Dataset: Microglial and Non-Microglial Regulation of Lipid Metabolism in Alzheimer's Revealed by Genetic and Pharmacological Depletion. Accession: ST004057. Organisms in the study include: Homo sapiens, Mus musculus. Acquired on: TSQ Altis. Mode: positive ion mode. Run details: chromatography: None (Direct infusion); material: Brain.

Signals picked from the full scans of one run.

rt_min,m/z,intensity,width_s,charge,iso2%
6.46,713.5,3.1e5,32,-,-
6.46,639.6,3.1e5,14,-,-
6.46,869.4,2.8e5,19,-,-
6.46,894.9,2.8e5,8,-,-
6.46,978.1,2.0e5,8,-,-
6.47,655.0,3.3e5,14,-,-
6.47,973.5,3.2e5,22,-,-
6.47,733.7,3.1e5,4,-,-
6.47,686.2,2.6e5,6,-,-
6.49,972.6,3.2e5,12,-,-
6.49,913.3,2.9e5,16,-,-
6.49,872.7,2.5e5,6,-,-
6.50,976.4,3.4e5,13,-,-
6.50,853.2,3.3e5,24,-,-
6.50,917.6,3.2e5,44,-,-
6.50,673.4,3.0e5,6,-,-
6.50,999.4,3.0e5,13,-,-
6.50,875.4,2.9e5,6,-,-
6.50,699.0,2.9e5,6,-,-
6.50,905.4,2.9e5,6,-,-
6.50,622.6,2.5e5,14,-,-
6.50,903.9,2.1e5,6,-,-
6.51,646.9,3.3e5,66,-,-
6.51,602.1,3.2e5,36,-,-
6.51,968.3,2.7e5,18,-,-
6.51,987.4,2.7e5,12,-,-
6.51,955.8,2.3e5,6,-,-
6.53,630.8,3.3e5,13,-,-
6.53,823.0,3.3e5,5,-,-
6.53,728.3,3.1e5,24,-,-
6.53,869.7,2.8e5,10,-,-
6.53,925.9,2.6e5,21,-,-
6.54,827.7,3.2e5,7,-,-
6.54,633.7,3.0e5,7,-,-
6.54,706.5,3.0e5,15,-,-
6.54,882.4,2.7e5,14,-,-
6.54,857.1,2.6e5,9,-,-
6.54,684.0,2.5e5,7,-,-
6.54,983.9,2.4e5,19,-,-
6.54,890.8,2.3e5,5,-,-
6.54,970.6,2.2e5,3,-,-
6.55,685.1,3.3e5,9,-,-
6.55,998.4,2.6e5,36,-,-
6.55,966.7,2.6e5,33,-,-
6.55,883.2,2.5e5,14,-,-
6.55,978.2,2.3e5,3,-,-
6.55,976.8,2.2e5,10,-,-
6.55,981.4,2.1e5,10,-,-
6.55,986.3,2.1e5,11,-,-
6.57,963.1,2.9e5,32,1,-
6.57,616.6,2.7e5,3,-,-
6.58,600.9,3.4e5,7,-,-
6.58,656.8,3.1e5,10,-,-
6.58,872.3,2.6e5,8,-,-
6.59,717.8,2.9e5,14,-,-
6.59,888.8,2.8e5,26,-,-
6.59,935.0,2.3e5,22,-,-
6.59,958.1,2.2e5,23,-,-
6.61,915.1,3.3e5,21,-,-
6.61,874.1,3.2e5,12,-,-
6.61,702.4,3.1e5,22,-,-
6.61,932.9,3.0e5,18,-,-
6.61,673.9,3.0e5,8,-,-
6.61,660.1,2.8e5,25,-,-
6.61,950.9,2.6e5,10,-,-
6.61,876.0,2.6e5,14,-,-
6.61,617.6,2.5e5,13,-,-
6.61,988.4,2.4e5,28,-,-
6.61,924.2,2.1e5,8,-,-
6.62,916.7,2.9e5,14,-,-
6.62,641.7,2.4e5,9,-,-
6.63,749.8,3.5e5,15,-,-
6.65,845.2,3.2e5,14,-,-
6.65,664.5,2.6e5,14,-,-
6.65,919.9,2.5e5,17,-,-
6.65,956.9,1.7e5,3,-,-
6.66,640.2,3.3e5,94,-,-
6.66,688.4,2.9e5,10,-,-
6.66,851.0,2.9e5,8,-,-
6.66,885.7,2.9e5,24,-,-
6.66,989.9,2.5e5,18,-,-
6.66,876.9,2.4e5,6,-,-
6.66,634.6,2.2e5,8,-,-
6.66,967.9,1.9e5,14,-,-
6.67,961.9,3.2e5,6,-,-
6.67,614.4,3.2e5,18,-,-
6.67,745.2,3.0e5,13,-,-
6.67,888.2,2.7e5,20,-,-
6.67,721.7,2.6e5,16,-,-
6.67,626.0,2.2e5,10,-,-
6.69,859.8,3.4e5,20,-,-
6.69,910.4,3.2e5,23,-,-
6.69,877.5,3.2e5,40,-,-
6.69,927.5,3.1e5,6,-,-
6.69,929.0,2.8e5,9,-,-
6.69,893.9,2.8e5,5,-,-
6.69,951.2,2.6e5,14,-,-
6.69,980.1,2.4e5,15,-,-
6.70,733.6,3.2e5,10,-,-
6.70,981.8,3.1e5,20,-,-
6.70,674.0,3.0e5,3,-,-
6.70,887.2,2.9e5,21,-,-
6.70,921.2,2.8e5,31,-,-
6.70,977.0,2.5e5,9,-,-
6.71,615.5,3.4e5,10,-,-
6.71,853.2,3.3e5,10,-,-
6.71,836.9,3.3e5,6,-,-
6.71,602.6,2.9e5,8,-,-
6.71,899.1,2.8e5,15,-,-
6.71,973.9,2.5e5,14,-,-
6.71,940.0,2.5e5,7,-,-
6.73,686.1,3.0e5,10,-,-
6.73,624.4,2.8e5,22,-,-
6.73,942.4,2.7e5,11,-,-
6.73,968.8,2.1e5,26,-,-
6.73,986.2,2.1e5,17,-,-
6.74,684.8,3.1e5,6,-,-
6.74,633.9,3.0e5,7,-,-
6.74,690.1,2.9e5,15,-,-
6.74,953.3,2.4e5,7,-,-
6.74,959.1,2.2e5,11,-,-
6.74,970.8,2.1e5,11,-,-
6.74,657.7,1.9e5,4,-,-
6.75,869.7,2.5e5,4,-,-
6.75,882.1,2.5e5,11,-,-
6.75,993.0,2.1e5,11,-,-
6.75,610.6,1.8e5,6,-,-
6.77,732.1,3.3e5,10,-,-
6.77,938.1,2.7e5,14,-,-
6.77,996.0,2.2e5,9,-,-
6.77,897.8,2.2e5,6,-,-
6.77,664.1,1.8e5,4,-,-
6.78,873.5,3.1e5,31,-,-
6.78,993.9,2.5e5,5,-,-
6.78,966.0,2.3e5,34,-,-
6.78,622.0,2.2e5,6,-,-
6.78,858.1,1.9e5,8,-,-
6.79,981.1,2.6e5,20,-,-
6.79,836.0,1.8e5,5,-,-
6.81,896.9,3.2e5,29,-,-
6.81,678.6,3.1e5,35,-,-
6.81,872.1,3.0e5,10,-,-
6.81,886.0,2.8e5,9,-,-
6.81,745.0,2.7e5,4,-,-
6.81,834.0,2.7e5,4,-,-
6.81,923.7,2.5e5,16,-,-
6.81,889.8,2.4e5,6,-,-
6.81,976.7,2.4e5,12,-,-
6.82,632.1,3.1e5,15,-,-
6.82,877.8,2.9e5,14,-,-
6.83,643.5,3.4e5,33,-,-
6.83,968.5,2.4e5,10,1,-
6.83,960.1,2.2e5,24,-,-
6.85,869.0,3.1e5,10,-,-
6.85,846.8,3.0e5,8,-,-
6.85,892.9,2.7e5,18,-,-
6.85,726.9,2.3e5,5,-,-
6.85,621.7,2.3e5,6,-,-
6.86,925.9,2.0e5,6,-,-
6.89,846.0,3.3e5,34,-,-
6.89,720.9,3.0e5,26,-,-
6.90,627.7,3.4e5,9,-,-
6.90,901.5,3.3e5,6,-,-
6.90,951.6,3.0e5,37,-,-
6.90,647.7,2.8e5,12,-,-
6.90,716.9,2.6e5,6,-,-
6.90,983.0,2.3e5,10,-,-
6.90,683.9,2.0e5,7,-,-
6.91,908.2,2.8e5,12,-,-
6.91,874.1,2.3e5,10,-,-
6.93,902.0,1.7e5,6,-,-
6.94,653.5,3.4e5,6,-,-
6.94,994.0,2.0e5,6,-,-
6.94,980.2,1.8e5,6,-,-
6.95,833.8,2.6e5,4,-,-
